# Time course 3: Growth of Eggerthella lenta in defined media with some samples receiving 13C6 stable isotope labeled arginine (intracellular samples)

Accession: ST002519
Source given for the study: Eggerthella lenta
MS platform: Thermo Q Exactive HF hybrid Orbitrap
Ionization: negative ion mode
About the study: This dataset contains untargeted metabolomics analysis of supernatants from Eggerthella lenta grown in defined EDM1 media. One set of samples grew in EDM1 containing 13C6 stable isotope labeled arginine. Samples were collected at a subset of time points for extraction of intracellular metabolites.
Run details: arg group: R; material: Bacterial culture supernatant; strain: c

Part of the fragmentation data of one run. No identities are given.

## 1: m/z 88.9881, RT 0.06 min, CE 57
60.9930[9999]
86.6527[666]
88.9880[7240]

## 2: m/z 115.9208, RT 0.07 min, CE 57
57.5989[9140]
89.1479[9999]
98.3231[9755]
104.6205[8720]
104.8952[8627]
105.6100[9276]

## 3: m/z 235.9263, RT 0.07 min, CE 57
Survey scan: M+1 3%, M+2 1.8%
69.0250[1797]
87.9254[9955]
99.9257[9999]
102.9488[2153]
115.9211[2369]
198.2027[1712]
208.9356[2018]

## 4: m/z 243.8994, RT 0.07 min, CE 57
50.8704[7104]
57.1955[7778]
57.4831[8041]
75.2418[8627]
99.3362[8891]
113.2616[9999]
124.3894[8276]
125.9035[8857]
202.2712[8774]
207.2547[8432]

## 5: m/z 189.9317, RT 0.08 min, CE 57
77.4220[9799]
142.4691[9999]

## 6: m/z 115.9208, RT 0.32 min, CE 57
54.6987[7348]
59.9582[8774]
61.2786[9999]
67.1098[8637]

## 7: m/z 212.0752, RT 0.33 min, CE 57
83.9777[9999]
100.5056[8725]
137.5428[9594]

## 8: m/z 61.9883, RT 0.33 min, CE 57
53.0220[9999]
54.3111[8266]

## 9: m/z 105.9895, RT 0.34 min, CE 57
59.9964[9999]
105.9895[1299]

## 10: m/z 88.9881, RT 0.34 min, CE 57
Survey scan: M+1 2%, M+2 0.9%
52.4447[9924]
52.6817[9999]

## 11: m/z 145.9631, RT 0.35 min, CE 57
50.5825[8461]
52.0847[9511]
60.3229[9496]
66.7614[9755]
83.3593[9999]
94.1973[8930]
95.6143[8700]

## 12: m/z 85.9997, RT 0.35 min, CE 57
53.4037[9999]
81.1715[9726]
83.9852[9657]

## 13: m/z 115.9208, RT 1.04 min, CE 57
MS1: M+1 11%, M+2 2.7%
53.0658[311]
99.9259[9999]
104.8984[395]
115.9208[2912]

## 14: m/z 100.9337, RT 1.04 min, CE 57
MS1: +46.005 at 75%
99.9258[9999]
100.9260[1065]
100.9334[170]
100.9606[58]

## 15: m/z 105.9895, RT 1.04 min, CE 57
59.9964[9999]
105.9893[1167]

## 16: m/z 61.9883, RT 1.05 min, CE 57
61.9883[9999]

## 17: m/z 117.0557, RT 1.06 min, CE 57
73.0295[511]
99.9258[9999]
100.9259[738]

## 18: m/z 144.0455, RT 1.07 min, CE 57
99.9258[1852]
100.9537[438]
115.9207[9999]
116.9285[608]
144.0455[6767]

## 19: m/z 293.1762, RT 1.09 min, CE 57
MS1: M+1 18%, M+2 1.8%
71.0139[879]
96.9601[715]
148.0531[2423]
177.0922[586]
192.1158[802]
193.1603[644]
204.1160[301]
205.1238[829]
207.1395[499]
220.1470[4716]
221.1547[9999]
235.1341[428]
236.1055[9535]
293.1765[3684]

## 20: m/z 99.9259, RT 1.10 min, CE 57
92.0451[63]
99.9259[9999]

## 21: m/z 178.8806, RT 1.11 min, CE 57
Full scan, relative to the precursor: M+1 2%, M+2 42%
57.9756[9999]
114.9363[4555]
178.8807[8534]

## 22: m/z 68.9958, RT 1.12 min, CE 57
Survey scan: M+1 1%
68.9958[9999]

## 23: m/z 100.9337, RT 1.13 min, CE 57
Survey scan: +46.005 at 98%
99.9259[9999]
100.9261[587]
100.9333[107]
100.9610[1216]

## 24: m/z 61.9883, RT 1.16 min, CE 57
61.9883[9999]

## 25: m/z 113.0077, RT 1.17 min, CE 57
68.9958[9999]

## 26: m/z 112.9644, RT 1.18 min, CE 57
68.9958[9999]

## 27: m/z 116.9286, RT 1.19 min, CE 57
73.0295[942]
99.9258[6908]
100.9260[266]
116.9285[9999]

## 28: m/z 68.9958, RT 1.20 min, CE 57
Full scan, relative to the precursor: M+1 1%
68.9958[9999]

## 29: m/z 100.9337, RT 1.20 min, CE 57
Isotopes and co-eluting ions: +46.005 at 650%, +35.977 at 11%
84.9518[9999]

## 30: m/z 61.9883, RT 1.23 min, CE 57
61.9883[9999]
